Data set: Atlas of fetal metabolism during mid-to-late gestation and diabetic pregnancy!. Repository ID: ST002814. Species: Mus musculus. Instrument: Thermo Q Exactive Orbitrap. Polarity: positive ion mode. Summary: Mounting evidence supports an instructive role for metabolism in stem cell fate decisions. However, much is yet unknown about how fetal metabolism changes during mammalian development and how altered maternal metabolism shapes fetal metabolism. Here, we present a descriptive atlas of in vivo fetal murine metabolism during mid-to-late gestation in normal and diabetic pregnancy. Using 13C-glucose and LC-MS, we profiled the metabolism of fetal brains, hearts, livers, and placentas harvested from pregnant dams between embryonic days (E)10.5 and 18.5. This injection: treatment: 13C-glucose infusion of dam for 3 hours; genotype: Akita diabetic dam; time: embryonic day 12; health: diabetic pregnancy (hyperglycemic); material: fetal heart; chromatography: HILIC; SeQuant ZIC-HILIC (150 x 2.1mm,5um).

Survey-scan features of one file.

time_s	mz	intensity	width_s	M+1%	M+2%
751	191.1024	6.3e4	27	-	-
751	267.1122	5.1e4	30	14	-
751	147.1174	4.3e4	27	-	-
751	402.1636	4.0e4	27	-	-
751	226.0858	3.7e4	30	-	-
751	210.1083	3.4e4	30	-	-
751	147.1588	3.2e4	20	-	-
751	423.1819	3.2e4	27	-	-
751	337.1690	3.0e4	20	-	-
751	207.0917	3.0e4	30	-	-
751	212.0715	2.6e4	121	-	-
751	229.0739	2.3e4	30	-	-
751	173.1091	2.1e4	27	-	-
751	413.1635	1.6e4	20	-	-
751	311.0347	1.5e4	37	-	-
751	307.0506	1.4e4	27	-	-
751	396.1464	1.1e4	30	-	-
751	285.0686	1.0e4	30	-	-
751	267.0590	1.0e4	23	-	-
751	424.1453	7.8e3	30	-	-
751	189.0812	7.6e3	16	-	-
751	104.0427	6.1e3	74	-	-
751	143.0702	6.1e3	51	-	-
751	275.0580	6.1e3	50	-	-
751	161.0919	6.0e3	70	-	-
751	234.0378	5.9e3	47	-	-
751	132.0767	5.7e3	85	-	-
754	147.0650	8.0e4	24	-	-
754	212.0810	3.7e4	380	-	-
754	249.0667	3.1e4	37	-	-
754	212.0525	2.9e4	125	-	-
754	147.0885	2.5e4	27	-	-
754	225.0518	2.1e4	37	-	-
754	229.1540	1.4e4	159	-	-
754	369.0552	1.1e4	27	-	-
754	250.1009	1.1e4	27	-	-
754	384.2200	9.5e3	333	-	-
754	159.1239	9.0e3	258	-	-
754	188.0916	8.6e3	480	-	-
754	264.1586	8.5e3	476	-	-
754	363.0457	8.4e3	30	-	-
754	146.1174	8.3e3	504	-	-
754	596.2894	8.2e3	377	-	-
754	244.0965	7.3e3	17	-	-
754	272.2579	7.1e3	51	-	-
757	257.1797	1.2e5	26	-	-
757	212.0619	1.0e5	64	8	-
757	254.1695	3.7e4	26	30	-
757	174.1236	2.9e4	20	-	-
757	322.0760	2.6e4	20	-	-
757	462.2467	1.3e4	13	-	-
757	291.0233	1.2e4	40	-	-
757	147.1013	1.0e4	20	-	-
757	252.1370	7.2e3	27	-	-
757	171.0882	6.8e3	272	-	-
757	536.1638	6.6e3	33	-	-
757	200.2008	6.3e3	61	-	-
757	166.0496	6.0e3	60	-	-
757	278.2109	5.4e3	136	-	-
761	315.0381	1.1e4	34	-	-
761	331.0155	8.4e3	34	-	-
761	189.1483	7.4e3	327	-	-
764	153.0908	8.1e3	534	-	-
764	268.1625	6.5e3	20	-	-
767	125.0379	1.1e4	486	-	-
767	128.0818	1.0e4	84	-	-
767	118.1011	7.0e3	47	-	-
767	113.0711	6.7e3	347	-	-
767	150.0265	5.8e3	53	-	-
771	124.0412	9.8e3	183	-	-
771	180.0864	7.0e3	319	-	-
771	216.1593	6.8e3	333	-	-
771	139.0752	6.0e3	143	-	-
774	175.1791	4.8e4	13	-	-
774	97.9917	3.1e4	627	-	-
774	196.1176	9.4e3	320	-	-
774	214.1797	7.0e3	320	-	-
774	406.2217	5.7e3	262	-	-
777	139.0177	1.4e5	580	-	-
777	175.0567	8.2e4	17	-	-
777	175.1124	8.1e4	30	-	-
777	180.0442	4.7e4	453	-	-
777	175.1487	2.3e4	30	-	-
777	175.1312	1.3e4	30	-	-
777	103.0869	6.6e3	326	-	-
781	386.2059	1.5e5	27	15	-
781	123.0404	7.9e4	544	-	-
781	213.0943	4.9e4	26	-	-
781	237.0807	2.7e4	23	-	-
781	254.0920	2.5e4	26	-	-
781	295.0771	1.6e4	23	-	-
781	276.0738	1.5e4	26	-	-
781	178.1287	1.4e4	23	-	-
781	408.1879	1.3e4	20	-	-
781	281.2661	1.3e4	33	-	-
781	179.0903	1.3e4	26	-	-
781	235.0975	1.3e4	23	-	-
781	404.2056	1.2e4	50	-	-
781	371.2116	1.2e4	13	-	-
781	277.0726	1.1e4	20	-	-
781	299.2574	8.4e3	362	-	-
781	297.2894	8.3e3	23	-	-
781	171.1202	7.2e3	306	-	-
781	514.4819	7.1e3	262	-	-
781	314.1786	6.6e3	357	-	-
781	174.1488	6.2e3	231	-	-
781	111.0807	5.6e3	303	-	-
781	272.2579	5.6e3	222	-	-
781	165.1021	5.4e3	33	-	-
784	176.1163	1.8e5	26	5	-
784	219.0825	1.1e5	26	9	-
784	175.1109	1.0e5	30	-	-
784	175.1429	9.2e4	30	10	-
784	212.1270	7.7e4	26	-	-
784	158.0923	7.5e4	30	-	-
784	175.1251	5.0e4	23	-	-
784	238.1143	3.3e4	26	-	-
784	219.1082	2.2e4	26	-	-
784	166.0642	2.1e4	443	-	-
784	259.0747	2.0e4	26	-	-
784	70.0652	1.9e4	23	-	-
784	157.1698	1.8e4	77	-	-
784	175.1018	1.7e4	33	-	-
784	213.0745	1.3e4	26	-	-
784	317.0590	1.3e4	20	-	-
784	130.0975	1.1e4	20	-	-
784	235.0563	1.1e4	17	-	-
784	191.1276	7.9e3	330	-	-
784	187.1075	7.1e3	316	-	-
784	190.9572	6.9e3	27	-	-
784	164.0082	6.9e3	60	-	-
784	220.1326	6.9e3	262	-	-
784	182.1174	5.7e3	30	-	-
784	246.2425	5.6e3	64	-	-
784	181.1331	5.5e3	64	-	-
784	186.9523	4.8e3	50	-	-
784	136.1120	4.6e3	30	-	-
787	164.0667	1.4e5	450	-	-
787	211.8485	9.3e3	13	-	-
787	447.3458	7.7e3	94	-	-
787	284.1962	7.0e3	30	-	-
787	354.2841	6.6e3	135	-	-
787	266.9142	6.2e3	50	-	-
787	220.1772	5.9e3	372	-	-
787	221.0738	5.4e3	95	-	-
787	218.1019	5.0e3	44	-	-
791	215.0760	1.4e4	320	-	-
791	157.0283	1.2e4	446	-	-
791	178.9859	9.5e3	364	-	-
791	154.0861	7.4e3	138	-	-
791	272.0323	7.1e3	26	-	-
791	207.0592	5.6e3	72	-	-
791	253.0584	5.4e3	33	-	-
791	183.9746	4.8e3	54	-	-
794	179.0103	1.2e4	316	-	-
794	336.9141	1.1e4	20	-	-
794	227.1384	7.7e3	91	-	-
794	206.1022	7.4e3	459	-	-
794	415.2103	7.2e3	26	-	-
794	331.0014	7.2e3	84	-	-
794	184.9658	7.1e3	64	-	-
794	140.0211	6.6e3	316	-	-
794	536.1635	6.3e3	27	-	-
797	137.0708	1.1e5	30	9	-
800	279.1009	6.5e3	446	-	-
800	123.0072	5.6e3	34	-	-
800	78.9562	5.4e3	30	-	-
804	320.2173	7.6e4	44	33	22
804	326.2373	3.6e4	47	-	-
804	291.0680	2.9e4	300	-	-
804	188.0267	6.0e3	41	-	-
804	180.9038	5.3e3	102	-	-
804	181.1219	5.2e3	99	-	-
804	380.0201	5.0e3	27	-	-
804	118.0820	4.8e3	31	-	-
807	203.0063	1.8e4	282	-	-
807	323.2274	1.3e4	47	-	-
807	255.0971	1.3e4	44	-	-
807	124.0039	5.9e3	270	-	-
807	220.9190	5.0e3	34	-	-
810	242.9990	9.4e3	273	-	-
810	222.9208	9.0e3	286	-	-
814	190.1316	1.5e4	28	-	-
814	189.1066	9.5e3	14	-	-
814	400.2219	7.8e3	17	-	-
814	189.1229	6.1e3	195	-	-
814	82.0142	5.3e3	79	-	-
817	212.1251	3.5e4	14	-	-
817	211.1166	1.8e4	28	-	-
817	144.1129	1.0e4	24	-	-
817	201.9727	9.7e3	275	-	-
817	233.0983	9.2e3	17	-	-
817	158.9218	5.8e3	37	-	-
817	138.0661	5.7e3	38	-	-
817	240.9978	4.4e3	34	-	-
817	216.1956	4.3e3	41	-	-
817	190.9572	4.0e3	21	-	-
821	189.1638	8.0e3	24	-	-
821	122.9699	6.1e3	31	-	-
821	143.0701	5.9e3	34	-	-
